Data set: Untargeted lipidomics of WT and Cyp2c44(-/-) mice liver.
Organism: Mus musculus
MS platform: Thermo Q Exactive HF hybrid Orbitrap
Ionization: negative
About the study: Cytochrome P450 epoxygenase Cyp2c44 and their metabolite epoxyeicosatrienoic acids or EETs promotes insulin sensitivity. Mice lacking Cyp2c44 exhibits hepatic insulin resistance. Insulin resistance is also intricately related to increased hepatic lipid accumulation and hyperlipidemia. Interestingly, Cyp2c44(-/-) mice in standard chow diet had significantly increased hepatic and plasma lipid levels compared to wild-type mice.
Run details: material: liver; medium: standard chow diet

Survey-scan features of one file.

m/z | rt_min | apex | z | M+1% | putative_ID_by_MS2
401.2913 | 6.48 | 2.1e7 | 1 | 26 |
395.3534 | 6.48 | 8.2e6 | 1 | 31 |
437.2912 | 6.48 | 7.9e6 | 1 | 29 |
635.5255 | 6.48 | 7.6e6 | 1 | 45 |
379.1589 | 6.48 | 5.0e6 | 1 | 22 |
609.5113 | 6.48 | 4.0e6 | 1 | 43 | C37H69O6-
328.2370 | 6.48 | 3.1e6 | - | - |
375.2755 | 6.48 | 2.4e6 | - | - |
578.3462 | 6.48 | 2.3e6 | 1 | 27 | C28H53NO9P-
548.2976 | 6.48 | 2.2e6 | 1 | 22 |
523.4369 | 6.48 | 1.7e6 | 1 | 35 |
881.4987 | 6.48 | 1.5e6 | 1 | 62 | C50H74O11P-
445.2813 | 6.52 | 4.3e6 | 1 | 25 |
826.4891 | 6.52 | 1.5e6 | 1 | 46 | C43H73NO12P-
397.3696 | 6.54 | 1.7e6 | 1 | 30 |
425.3648 | 6.56 | 5.3e6 | 1 | 30 |
339.2549 | 6.56 | 2.6e6 | 1 | 23 |
409.2970 | 6.58 | 1.3e7 | 1 | 26 | C24H41O5-
391.2634 | 6.58 | 5.9e6 | - | - |
354.3024 | 6.58 | 4.4e6 | 1 | 22 |
369.2654 | 6.58 | 3.5e6 | - | - | C21H37O5-
582.3784 | 6.59 | 3.3e6 | - | - | LPC 19:0, C27H56NO7P [M+HCOO]-
461.3284 | 6.63 | 1.7e6 | 1 | 30 |
329.2496 | 6.65 | 2.2e7 | 1 | 24 |
402.3023 | 6.65 | 5.4e6 | 1 | 28 | C25H40NO3-
365.2260 | 6.65 | 2.9e6 | - | - |
355.2653 | 6.67 | 4.0e7 | 1 | 26 |
380.3179 | 6.67 | 7.2e6 | 1 | 25 | C23H42NO3-
481.2996 | 6.67 | 7.0e6 | 1 | 31 |
391.2420 | 6.67 | 6.0e6 | 1 | 26 |
711.5372 | 6.67 | 5.5e6 | - | - | C48H71O4-
685.5210 | 6.67 | 4.7e6 | 1 | 51 |
381.2656 | 6.67 | 3.4e6 | 1 | 27 |
299.2601 | 6.69 | 8.9e6 | 1 | 19 |
554.3829 | 6.69 | 2.0e6 | 1 | 33 |
582.3780 | 6.71 | 1.1e7 | 1 | 33 | LPC 19:0, C27H56NO7P [M+HCOO]-
494.3261 | 6.71 | 6.4e6 | - | - | LPE 19:0, C24H50NO7P [M-H]-
848.5311 | 6.71 | 3.5e6 | 1 | 49 |
383.2814 | 6.71 | 1.9e6 | - | - | C22H39O5-
305.2496 | 6.73 | 3.2e7 | 1 | 22 | C20H34O2 [M-H]-
428.3176 | 6.73 | 1.4e7 | 1 | 32 |
464.3151 | 6.73 | 8.7e6 | 1 | 26 | C23H47NO6P-
509.4218 | 6.73 | 8.1e6 | 1 | 36 | C31H57O5-
469.3176 | 6.73 | 4.0e6 | 1 | 28 |
405.1750 | 6.73 | 3.0e6 | 1 | 26 |
351.2551 | 6.73 | 2.5e6 | - | - | C21H35O4-
567.4633 | 6.73 | 2.1e6 | 1 | 41 | C34H63O6-
459.2887 | 6.73 | 1.9e6 | 1 | 28 |
479.4114 | 6.73 | 1.8e6 | 1 | 35 | C30H55O4-
341.2256 | 6.73 | 1.6e6 | - | - |
485.3130 | 6.73 | 1.5e6 | - | - |
409.3696 | 6.73 | 1.5e6 | - | - |
325.2758 | 6.75 | 5.4e6 | 1 | 22 |
874.5471 | 6.75 | 3.1e6 | 1 | 48 |
561.3583 | 6.76 | 4.5e6 | 1 | 32 | C28H53N2O7S-
551.3304 | 6.76 | 4.5e6 | 1 | 30 |
577.3454 | 6.81 | 6.3e6 | 1 | 38 |
587.3740 | 6.81 | 4.6e6 | 1 | 35 |
368.3178 | 6.81 | 2.1e6 | - | - | C22H42NO3-
604.3643 | 6.81 | 2.0e6 | 1 | 36 |
494.3262 | 6.82 | 9.9e6 | 1 | 26 | LPE 19:0, C24H50NO7P [M-H]-
466.3310 | 6.82 | 2.5e6 | 1 | 27 |
786.4944 | 6.86 | 1.4e7 | 1 | 45 | C41H73NO11P-
299.2602 | 6.88 | 2.8e6 | 1 | 17 | C18H35O3-
463.2902 | 6.88 | 1.7e6 | 1 | 29 |
394.3334 | 6.90 | 5.7e6 | 1 | 26 | C24H44NO3-
331.2653 | 6.92 | 1.5e7 | 1 | 24 |
463.3440 | 6.92 | 3.8e6 | 1 | 33 |
305.2496 | 6.92 | 3.2e6 | 1 | 22 |
353.2707 | 6.94 | 1.4e6 | 1 | 24 |
481.4270 | 6.96 | 5.5e6 | 1 | 33 | C30H57O4-
834.5514 | 6.96 | 2.4e6 | 1 | 49 |
423.3853 | 7.00 | 9.4e6 | 1 | 31 |
469.3175 | 7.00 | 7.6e6 | 1 | 29 | C26H45O7-
681.4027 | 7.00 | 2.3e6 | 1 | 40 |
405.3018 | 7.00 | 2.1e6 | 1 | 28 | C25H41O4-
453.3233 | 7.00 | 1.8e6 | - | - |
664.4564 | 7.00 | 1.5e6 | 1 | 47 | C34H67NO9P-
495.4427 | 7.01 | 6.0e6 | 1 | 32 | C31H59O4-
355.1592 | 7.01 | 4.3e6 | 1 | 25 |
339.2547 | 7.01 | 2.7e6 | 1 | 22 | C20H35O4-
477.3436 | 7.01 | 2.6e6 | - | - |
341.3067 | 7.01 | 2.4e6 | 1 | 25 | C21H41O3-
255.2332 | 7.03 | 5.3e7 | 1 | 18 |
301.2392 | 7.03 | 6.5e6 | 1 | 19 | C17H33O4-
537.4533 | 7.03 | 3.2e6 | 1 | 39 | C33H61O5-
357.2807 | 7.05 | 5.0e7 | 1 | 26 |
453.3955 | 7.05 | 2.2e7 | 1 | 30 | C28H53O4-
596.3934 | 7.05 | 1.8e7 | 1 | 32 | LPC 20:0, C28H58NO7P [M+HCOO]-
537.4892 | 7.05 | 9.7e6 | - | - |
493.4268 | 7.05 | 7.8e6 | 1 | 32 | C31H57O4-
403.2863 | 7.05 | 2.2e6 | - | - | C25H39O4-
511.4381 | 7.05 | 1.9e6 | 1 | 33 | C31H59O5-
281.2490 | 7.08 | 2.7e8 | 1 | 20 |
563.5044 | 7.08 | 5.9e7 | 1 | 41 | C36H67O4-
327.2548 | 7.08 | 3.1e7 | 1 | 21 | C19H35O4-
551.4687 | 7.08 | 2.4e6 | - | - | C34H63O5-
462.3268 | 7.08 | 2.1e6 | - | - |
813.4731 | 7.08 | 1.8e6 | 1 | 45 | PG 40:10, C46H71O10P [M-H]-
491.3206 | 7.10 | 3.6e6 | 1 | 32 | C29H47O4S-
794.4988 | 7.10 | 3.4e6 | 1 | 44 |
381.1745 | 7.10 | 3.3e6 | 1 | 23 |
403.3071 | 7.10 | 2.9e6 | - | - |
601.4116 | 7.10 | 2.4e6 | - | - |
355.3224 | 7.10 | 2.2e6 | 1 | 29 |
858.5516 | 7.10 | 2.0e6 | 1 | 47 |
299.2598 | 7.10 | 1.6e6 | - | - | C18H35O3-
525.4535 | 7.10 | 1.5e6 | 1 | 35 | C32H61O5-
497.4584 | 7.10 | 1.5e6 | 1 | 32 |
465.3047 | 7.12 | 6.3e8 | 1 | 31 |
437.4007 | 7.12 | 2.6e6 | 1 | 24 | C28H53O3-
462.8189 | 7.14 | 1.5e6 | - | - |
467.8112 | 7.14 | 1.4e6 | - | - |
508.3412 | 7.17 | 1.0e7 | 1 | 29 |
863.4874 | 7.17 | 1.9e6 | 1 | 58 |
341.2705 | 7.19 | 7.9e6 | 1 | 23 | C20H37O4-
832.5362 | 7.19 | 3.0e6 | 1 | 43 |
439.4166 | 7.19 | 1.5e6 | 1 | 29 |
393.2788 | 7.21 | 1.8e7 | 1 | 23 |
467.4109 | 7.21 | 6.9e6 | 1 | 31 |
551.4691 | 7.21 | 5.8e6 | 1 | 38 | C34H63O5-
307.2652 | 7.21 | 5.1e6 | 1 | 22 |
762.5360 | 7.21 | 2.3e6 | - | - |
403.3073 | 7.21 | 1.8e6 | 1 | 27 |
839.4885 | 7.23 | 2.4e7 | 1 | 53 | PG 42:11, C48H73O10P [M-H]-
736.5203 | 7.23 | 2.3e7 | 1 | 47 |
788.5102 | 7.29 | 3.1e6 | 1 | 48 | C41H75NO11P-
467.3208 | 7.29 | 1.8e6 | 1 | 31 |
923.5074 | 7.31 | 5.2e6 | 1 | 53 | C45H81O15P2-
866.5556 | 7.31 | 2.8e6 | - | - | C47H81NO11P-
882.5523 | 7.31 | 2.0e6 | 1 | 54 |
815.4889 | 7.33 | 5.1e6 | 1 | 49 |
922.6044 | 7.33 | 2.3e6 | 1 | 51 |
834.5521 | 7.35 | 4.4e6 | 1 | 47 | C43H81NO12P-
948.6192 | 7.35 | 1.8e6 | 1 | 56 |
576.4304 | 7.37 | 4.1e6 | 1 | 34 |
620.4567 | 7.37 | 3.3e6 | 1 | 34 |
589.3893 | 7.39 | 3.1e6 | 1 | 38 | C30H57N2O7S-
615.4048 | 7.39 | 1.6e6 | 1 | 30 |
865.5037 | 7.41 | 1.6e8 | 1 | 56 |
816.5407 | 7.43 | 1.5e6 | 1 | 46 | C43H79NO11P-
860.5679 | 7.44 | 7.8e6 | 1 | 49 |
818.5566 | 7.48 | 4.3e6 | 1 | 49 |
494.3622 | 7.48 | 2.7e6 | 1 | 29 | C25H53NO6P-
841.5039 | 7.50 | 1.9e7 | 1 | 53 | PG 42:10, C48H75O10P [M-H]-
791.4883 | 7.50 | 7.3e6 | 1 | 49 | PG 38:7, C44H73O10P [M-H]-
523.4737 | 7.50 | 3.3e6 | 1 | 39 |
917.5407 | 7.50 | 1.7e6 | 1 | 46 | C47H83O15P [M-H]-
844.5711 | 7.50 | 1.6e6 | 1 | 48 |
867.5188 | 7.52 | 2.2e7 | 1 | 55 | PG 44:11, C50H77O10P [M-H]-
465.4316 | 7.52 | 1.0e7 | 1 | 33 |
535.4737 | 7.54 | 2.8e6 | 1 | 37 | C34H63O4-
537.4897 | 7.54 | 1.9e6 | 1 | 36 |
816.5412 | 7.54 | 1.9e6 | - | - |
817.5039 | 7.58 | 6.0e7 | 1 | 51 |
495.4425 | 7.58 | 5.9e6 | 1 | 35 | C31H59O4-
588.4306 | 7.58 | 2.4e6 | 1 | 36 |
605.4059 | 7.58 | 1.9e6 | 1 | 36 | C35H57O8-
546.4204 | 7.60 | 1.8e6 | 1 | 33 | C30H60NO5S-
624.4250 | 7.62 | 3.9e6 | 1 | 33 |
874.5823 | 7.62 | 3.1e6 | 1 | 52 |
879.5036 | 7.64 | 1.5e6 | 1 | 47 | PI 38:7, C47H77O13P [M-H]-
590.4461 | 7.66 | 5.7e7 | 1 | 35 |
764.5514 | 7.66 | 6.4e6 | 1 | 51 |
651.4479 | 7.66 | 1.9e6 | 1 | 41 |
867.5190 | 7.67 | 5.7e7 | 1 | 56 | PG 44:11, C50H77O10P [M-H]-
843.5192 | 7.67 | 4.9e7 | 1 | 56 | PG 42:9, C48H77O10P [M-H]-
309.2807 | 7.67 | 3.2e7 | 1 | 22 |
283.2646 | 7.67 | 2.5e7 | 1 | 19 |
634.4721 | 7.67 | 1.3e7 | 1 | 36 |
593.5515 | 7.67 | 5.5e6 | - | - | C38H73O4-
479.3568 | 7.67 | 4.4e6 | 1 | 32 |
567.5358 | 7.67 | 4.1e6 | - | - | C36H71O4-
479.4473 | 7.67 | 3.9e6 | 1 | 33 |
901.5456 | 7.67 | 3.7e6 | 1 | 45 |
619.5668 | 7.67 | 3.6e6 | - | - | C40H75O4-
383.1902 | 7.67 | 3.3e6 | 1 | 26 |
865.5032 | 7.67 | 2.7e6 | 1 | 58 |
917.5403 | 7.67 | 2.1e6 | 1 | 52 | C47H82O15P-
231.9318 | 7.67 | 1.8e6 | - | - |
558.4199 | 7.67 | 1.6e6 | 1 | 28 |
793.5037 | 7.68 | 3.2e7 | 1 | 52 |
616.4615 | 7.68 | 8.1e6 | 1 | 40 |
866.5563 | 7.68 | 5.9e6 | 1 | 42 |
355.2861 | 7.68 | 4.2e6 | 1 | 22 | C21H39O4-
593.5154 | 7.68 | 3.8e6 | 1 | 38 | C37H69O5-
329.2704 | 7.68 | 3.3e6 | 1 | 20 |
383.3538 | 7.68 | 2.6e6 | 1 | 29 |
929.5197 | 7.68 | 1.5e6 | 1 | 67 |
602.4462 | 7.70 | 4.6e7 | 1 | 37 |
819.5184 | 7.70 | 2.7e7 | 1 | 50 | PG 40:7, C46H77O10P [M-H]-
743.4873 | 7.70 | 7.6e6 | 1 | 43 | PG 34:3, C40H73O10P [M-H]-
509.4578 | 7.70 | 5.9e6 | 1 | 38 | C32H61O4-
896.5448 | 7.70 | 5.1e6 | 1 | 57 | PC 42:11, C50H78NO8P [M+HCOO]-
842.5564 | 7.70 | 4.9e6 | 1 | 42 |
805.5024 | 7.70 | 4.2e6 | 1 | 51 | PG 39:7, C45H75O10P [M-H]-
632.4567 | 7.70 | 2.4e6 | 1 | 33 | C34H66NO7S-
679.4130 | 7.70 | 1.6e6 | 1 | 33 |
481.4635 | 7.70 | 1.5e6 | 1 | 37 |
892.5720 | 7.70 | 1.5e6 | 1 | 56 | C49H83NO11P-
560.4355 | 7.71 | 5.8e7 | 1 | 36 | C31H62NO5S-
572.4354 | 7.71 | 1.1e7 | 1 | 37 |
814.5033 | 7.71 | 2.9e6 | - | - |
854.4988 | 7.73 | 1.1e7 | 1 | 73 |
699.4328 | 7.73 | 9.4e6 | 1 | 42 |
683.4378 | 7.73 | 7.0e6 | 1 | 42 | C37H63O11-
826.5617 | 7.73 | 3.9e6 | 1 | 50 |
778.5039 | 7.75 | 6.1e6 | 1 | 51 |
604.4616 | 7.77 | 6.9e7 | 1 | 37 |
769.5035 | 7.77 | 7.2e6 | 1 | 49 |
804.5197 | 7.77 | 4.1e6 | 1 | 48 |
870.5383 | 7.77 | 3.0e6 | 1 | 34 |
808.4935 | 7.79 | 5.6e6 | 1 | 50 | PE 42:11, C47H72NO8P [M-H]-
862.5828 | 7.79 | 2.7e6 | 1 | 52 |
633.4370 | 7.79 | 2.5e6 | 1 | 41 |
536.3886 | 7.79 | 2.2e6 | 1 | 33 |
806.5341 | 7.79 | 1.9e6 | 1 | 43 |
872.5459 | 7.81 | 1.1e7 | 1 | 54 |
905.5197 | 7.81 | 3.9e6 | 1 | 55 | PI 40:8, C49H79O13P [M-H]-
901.5458 | 7.81 | 3.7e6 | 1 | 53 |
922.5614 | 7.83 | 1.2e7 | 1 | 61 | PC 44:12, C52H80NO8P [M+HCOO]-
830.4984 | 7.84 | 7.5e6 | 1 | 52 | PS 40:8, C46H74NO10P [M-H]-
819.5195 | 7.86 | 5.0e7 | 1 | 52 | PG 40:7, C46H77O10P [M-H]-
574.4510 | 7.86 | 4.8e7 | 1 | 36 |
842.5561 | 7.86 | 2.9e6 | 1 | 52 | C44H80NO9P [M+HCOO]-
681.4224 | 7.86 | 2.5e6 | 1 | 41 |
643.4364 | 7.86 | 2.1e6 | 1 | 38 |
758.4768 | 7.86 | 1.6e6 | 1 | 45 | PE 38:8, C43H70NO8P [M-H]-
784.4934 | 7.88 | 1.8e7 | 1 | 50 | PE 40:9, C45H72NO8P [M-H]-
794.5018 | 7.88 | 1.9e6 | - | - |
617.4208 | 7.88 | 1.7e6 | 1 | 34 |
618.4770 | 7.90 | 2.0e7 | 1 | 38 |
845.5347 | 7.90 | 1.5e6 | - | - | PG 42:8, C48H79O10P [M-H]-
834.5090 | 7.92 | 9.5e6 | 1 | 56 | PE 44:12, C49H74NO8P [M-H]-
565.5204 | 7.92 | 2.4e6 | 1 | 37 |
832.5067 | 7.92 | 1.7e6 | 1 | 26 |
898.5612 | 7.94 | 3.3e7 | 1 | 57 | PC 42:10, C50H80NO8P [M+HCOO]-
855.5033 | 7.94 | 1.5e7 | 1 | 50 |
881.5193 | 7.94 | 7.8e6 | 1 | 51 | PI 38:6, C47H79O13P [M-H]-
798.5303 | 7.94 | 5.1e6 | 1 | 47 |
806.4982 | 7.94 | 1.9e6 | 1 | 48 |
924.5766 | 7.94 | 1.8e6 | 1 | 56 | PC 44:11, C52H82NO8P [M+HCOO]-
577.5199 | 7.94 | 1.8e6 | 1 | 39 |
579.5357 | 7.94 | 1.5e6 | 1 | 40 | C37H71O4-
734.4774 | 7.96 | 7.1e6 | 1 | 44 | PE 36:6, C41H70NO8P [M-H]-
507.4784 | 7.96 | 6.8e6 | 1 | 38 |
795.5195 | 7.96 | 5.0e6 | 1 | 49 | PG 38:5, C44H77O10P [M-H]-
616.4616 | 7.96 | 2.3e6 | 1 | 36 |
824.5458 | 7.98 | 4.1e7 | 1 | 49 | PC 36:5, C44H78NO8P [M+HCOO]-
822.5319 | 7.98 | 1.4e7 | 1 | 48 |
780.4831 | 7.98 | 2.9e6 | 1 | 46 | PS 36:5, C42H72NO10P [M-H]-
743.4883 | 7.98 | 2.0e6 | 1 | 47 | PG 34:3, C40H73O10P [M-H]-
848.5457 | 8.00 | 7.5e7 | 1 | 52 | PC 38:7, C46H78NO8P [M+HCOO]-
537.4893 | 8.00 | 2.0e6 | 1 | 40 | C34H65O4-
901.5434 | 8.00 | 1.7e6 | 1 | 59 |
604.4615 | 8.01 | 1.4e6 | 1 | 41 |
874.5615 | 8.03 | 1.2e8 | 1 | 55 |
769.5034 | 8.03 | 1.9e7 | 1 | 48 | PG 36:4, C42H75O10P [M-H]-
816.5196 | 8.03 | 1.7e7 | 1 | 52 |
810.5084 | 8.03 | 1.0e7 | 1 | 51 | PE 42:10, C47H74NO8P [M-H]-
771.5174 | 8.03 | 8.9e6 | 1 | 41 |
842.5344 | 8.05 | 4.1e6 | 1 | 49 |
881.5188 | 8.07 | 4.0e7 | 1 | 52 | PI 38:6, C47H79O13P [M-H]-
734.4773 | 8.07 | 2.8e6 | 1 | 41 |
521.4941 | 8.07 | 1.8e6 | 1 | 39 |
1590.0548 | 8.07 | 1.5e6 | 1 | 107 |
760.4932 | 8.09 | 9.6e7 | 1 | 48 | PE 38:7, C43H72NO8P [M-H]-
736.4931 | 8.09 | 6.3e6 | 1 | 44 | PE 36:5, C41H72NO8P [M-H]-
798.5310 | 8.09 | 5.5e6 | 1 | 47 |
907.5347 | 8.09 | 4.6e6 | 1 | 52 | PI 40:7, C49H81O13P [M-H]-
900.5764 | 8.09 | 3.9e6 | 1 | 44 |
1540.0402 | 8.09 | 1.6e6 | 1 | 105 |
588.4666 | 8.11 | 2.7e7 | 1 | 38 |
790.5038 | 8.11 | 6.8e6 | 1 | 49 |
804.5198 | 8.11 | 1.9e6 | 1 | 51 |
794.5054 | 8.11 | 1.7e6 | 1 | 67 |
806.4987 | 8.13 | 8.7e7 | 1 | 50 | PS 38:6, C44H74NO10P [M-H]-
836.5454 | 8.13 | 1.1e7 | 1 | 53 | PC 37:6, C45H78NO8P [M+HCOO]-
832.5138 | 8.13 | 8.7e6 | 1 | 51 |
792.5177 | 8.13 | 3.6e6 | - | - |
719.5350 | 8.13 | 1.8e6 | - | - | SM 32:1;O2, C37H75N2O6P [M+HCOO]-
850.5609 | 8.15 | 7.8e7 | 1 | 53 | PC 38:6, C46H80NO8P [M+HCOO]-
786.5093 | 8.15 | 4.5e7 | 1 | 50 | PE 40:8, C45H74NO8P [M-H]-
774.5304 | 8.15 | 9.2e6 | 1 | 43 | PC 32:2, C40H76NO8P [M+HCOO]-
820.5138 | 8.15 | 8.3e6 | - | - |
632.4928 | 8.15 | 5.8e6 | 1 | 40 |
862.5604 | 8.15 | 5.6e6 | 1 | 54 | PC 39:7, C47H80NO8P [M+HCOO]-
818.5323 | 8.15 | 2.9e6 | - | - |
846.5293 | 8.15 | 2.3e6 | 1 | 46 | C45H78NNaO10P-
800.5460 | 8.17 | 5.0e7 | 1 | 48 | PC 34:3, C42H78NO8P [M+HCOO]-
745.5509 | 8.17 | 2.7e6 | 1 | 44 | SM 34:2;O2, C39H77N2O6P [M+HCOO]-
824.5461 | 8.18 | 8.0e7 | 1 | 50 |
1580.0916 | 8.18 | 1.7e6 | 1 | 104 |
857.5191 | 8.22 | 1.2e8 | 1 | 50 |
826.5605 | 8.22 | 7.8e7 | 1 | 50 |
883.5342 | 8.22 | 5.2e7 | 1 | 54 | PI 38:5, C47H81O13P [M-H]-
736.4931 | 8.22 | 1.8e7 | 1 | 46 | PE 36:5, C41H72NO8P [M-H]-
838.5616 | 8.26 | 4.7e6 | 1 | 47 |
782.4990 | 8.26 | 3.1e6 | 1 | 45 | PS 36:4, C42H74NO10P [M-H]-
808.5142 | 8.26 | 2.2e6 | 1 | 49 |
876.5760 | 8.28 | 2.8e7 | 1 | 55 | PC 40:7, C48H82NO8P [M+HCOO]-
850.5616 | 8.34 | 1.3e8 | 1 | 52 | PC 38:6, C46H80NO8P [M+HCOO]-
736.4934 | 8.34 | 1.1e7 | 1 | 47 |
833.5209 | 8.34 | 4.5e6 | 1 | 49 | PI 34:2, C43H79O13P [M-H]-
745.5037 | 8.34 | 3.2e6 | 1 | 43 | PG 34:2, C40H75O10P [M-H]-
712.4930 | 8.34 | 2.5e6 | 1 | 43 | PE 34:3, C39H72NO8P [M-H]-
733.5513 | 8.34 | 1.5e6 | 1 | 43 | SM 33:1;O2, C38H77N2O6P [M+HCOO]-
738.5079 | 8.36 | 1.4e7 | 1 | 42 | PE 36:4, C41H74NO8P [M-H]-
883.5340 | 8.36 | 6.9e6 | 1 | 53 | PI 38:5, C47H81O13P [M-H]-
790.5401 | 8.36 | 6.3e6 | 1 | 47 |
814.5623 | 8.36 | 5.5e6 | 1 | 51 | PC 35:3, C43H80NO8P [M+HCOO]-
788.5492 | 8.36 | 4.8e6 | 1 | 48 | C41H78NO8P [M+HCOO]-
844.5513 | 8.36 | 2.5e6 | 1 | 53 |
602.4824 | 8.36 | 2.3e6 | 1 | 35 |
808.5150 | 8.36 | 1.7e6 | 1 | 52 | PS 38:5, C44H76NO10P [M-H]-
902.5924 | 8.36 | 1.6e6 | 1 | 57 | PC 42:8, C50H84NO8P [M+HCOO]-
879.5920 | 8.36 | 1.5e6 | - | - |
826.5618 | 8.40 | 1.2e8 | 1 | 50 |
776.5461 | 8.44 | 1.3e7 | 1 | 46 |
864.5759 | 8.44 | 4.2e6 | 1 | 56 | PC 39:6, C47H82NO8P [M+HCOO]-
871.5342 | 8.44 | 3.6e6 | 1 | 51 | PI 37:4, C46H81O13P [M-H]-
1544.0711 | 8.44 | 2.9e6 | 1 | 99 |
1570.0867 | 8.44 | 1.6e6 | 1 | 94 |
788.5248 | 8.46 | 1.9e7 | 1 | 52 | PE 40:7, C45H76NO8P [M-H]-
1584.1228 | 8.46 | 1.5e6 | 1 | 102 |
802.5613 | 8.47 | 8.8e7 | 1 | 48 |
1560.1229 | 8.47 | 5.0e6 | 1 | 93 |
1520.0713 | 8.47 | 3.6e6 | 1 | 94 |
909.5502 | 8.47 | 2.9e6 | 1 | 54 | PI 40:6, C49H83O13P [M-H]-
747.5665 | 8.49 | 2.5e6 | 1 | 48 |
834.5296 | 8.51 | 9.8e6 | 1 | 51 | PS 40:6, C46H78NO10P [M-H]-
885.5506 | 8.53 | 1.5e8 | 1 | 53 |
762.5090 | 8.53 | 6.1e7 | 1 | 49 | PE 38:6, C43H74NO8P [M-H]-
747.5196 | 8.53 | 1.3e7 | 1 | 46 | PG 34:1, C40H77O10P [M-H]-
852.5769 | 8.55 | 2.9e6 | 1 | 51 |
828.5771 | 8.57 | 2.1e7 | 1 | 53 |
840.5763 | 8.57 | 2.6e6 | 1 | 53 |
1504.0374 | 8.57 | 1.7e6 | 1 | 77 |
738.5091 | 8.59 | 5.3e7 | 1 | 44 |
764.5233 | 8.59 | 4.1e7 | 1 | 45 |
773.5339 | 8.59 | 6.8e6 | 1 | 43 | PG 36:2, C42H79O10P [M-H]-
836.5416 | 8.59 | 3.0e6 | 1 | 60 | PS 40:5, C46H80NO10P [M-H]-
810.5301 | 8.61 | 5.3e7 | 1 | 48 |
878.5930 | 8.61 | 3.9e7 | 1 | 56 | C48H84NO8P [M+HCOO]-
861.5511 | 8.61 | 3.7e7 | 1 | 50 | PI 36:2, C45H83O13P [M-H]-
746.5135 | 8.61 | 1.3e7 | - | - |
776.5235 | 8.61 | 8.5e6 | 1 | 50 |
848.5457 | 8.61 | 4.2e6 | 1 | 53 | PS 41:6, C47H80NO10P [M-H]-
772.5294 | 8.61 | 3.6e6 | - | - |
688.4927 | 8.61 | 1.6e6 | - | - |
714.5085 | 8.63 | 9.2e7 | 1 | 44 |
740.5236 | 8.63 | 4.7e7 | 1 | 44 |
911.5655 | 8.63 | 5.3e6 | 1 | 55 | PI 40:5, C49H85O13P [M-H]-
1548.1004 | 8.63 | 2.0e6 | 1 | 100 |
761.5348 | 8.63 | 1.7e6 | - | - |
799.5508 | 8.63 | 1.5e6 | 1 | 68 | PG 38:3, C44H81O10P [M-H]-
887.5657 | 8.65 | 8.3e7 | 1 | 52 |
786.5299 | 8.65 | 1.1e7 | 1 | 47 | PS 36:2, C42H78NO10P [M-H]-
816.5777 | 8.65 | 9.0e6 | 1 | 51 |
899.5657 | 8.65 | 8.8e6 | 1 | 53 | PI 39:4, C48H85O13P [M-H]-
568.4944 | 8.65 | 1.7e6 | 1 | 38 | C34H66NO5-
880.6036 | 8.67 | 1.0e7 | 1 | 54 |
766.5342 | 8.67 | 7.6e6 | 1 | 45 |
1524.1029 | 8.67 | 1.8e6 | 1 | 97 |
842.5929 | 8.67 | 1.8e6 | 1 | 52 | PC 37:3, C45H84NO8P [M+HCOO]-
854.5928 | 8.69 | 9.6e7 | 1 | 52 | PC 38:4, C46H84NO8P [M+HCOO]-
752.5244 | 8.69 | 3.6e6 | 1 | 47 | PE 37:4, C42H76NO8P [M-H]-
748.5279 | 8.69 | 3.6e6 | 1 | 46 | C43H76NO7P [M-H]-
722.5138 | 8.70 | 4.8e6 | 1 | 43 | C41H73NO7P-
804.5770 | 8.72 | 7.8e7 | 1 | 48 |
778.5627 | 8.72 | 1.0e7 | 1 | 47 |
1564.1547 | 8.72 | 3.3e6 | 1 | 95 |
1550.1183 | 8.72 | 3.1e6 | 1 | 98 |
790.5407 | 8.74 | 6.7e7 | 1 | 50 |
1576.1333 | 8.76 | 2.7e6 | 1 | 102 |
830.5926 | 8.78 | 7.0e7 | 1 | 49 | PC 36:2, C44H84NO8P [M+HCOO]-
582.5102 | 8.78 | 1.3e7 | 1 | 42 | C35H68NO5-
1552.1307 | 8.78 | 3.1e6 | 1 | 86 |
913.5821 | 8.78 | 2.5e6 | 1 | 52 | PI 40:4, C49H87O13P [M-H]-
775.5971 | 8.80 | 2.5e6 | 1 | 47 | SM 36:1;O2, C41H83N2O6P [M+HCOO]-
766.5402 | 8.82 | 1.5e8 | 1 | 48 |
856.6079 | 8.82 | 1.7e7 | 1 | 53 | PC 38:3, C46H86NO8P [M+HCOO]-
1534.0870 | 8.82 | 8.3e6 | 1 | 95 |
868.6080 | 8.82 | 1.7e6 | 1 | 54 | PC 39:4, C47H86NO8P [M+HCOO]-
716.5244 | 8.84 | 1.9e7 | 1 | 44 |
788.5447 | 8.84 | 5.4e6 | 1 | 49 |
889.5815 | 8.84 | 2.2e6 | 1 | 49 |
774.5442 | 8.86 | 6.1e6 | 1 | 55 |
1510.0870 | 8.86 | 3.9e6 | 1 | 102 |
1486.0859 | 8.86 | 3.1e6 | 1 | 97 |
1185.7362 | 8.86 | 2.6e6 | 1 | 65 |
906.6242 | 8.86 | 2.3e6 | 1 | 53 | PC 42:6, C50H88NO8P [M+HCOO]-
742.5407 | 8.88 | 1.0e8 | 1 | 47 |
844.6086 | 8.88 | 9.3e6 | 1 | 51 | PC 37:2, C45H86NO8P [M+HCOO]-
790.5978 | 8.88 | 3.7e6 | 1 | 49 |
633.6192 | 8.88 | 2.4e6 | 1 | 44 |
768.5541 | 8.90 | 5.5e7 | 1 | 49 | PE 38:3, C43H80NO8P [M-H]-
780.5551 | 8.90 | 1.8e7 | 1 | 49 |
776.5600 | 8.90 | 7.9e6 | 1 | 51 |
764.5830 | 8.90 | 4.4e6 | 1 | 43 |
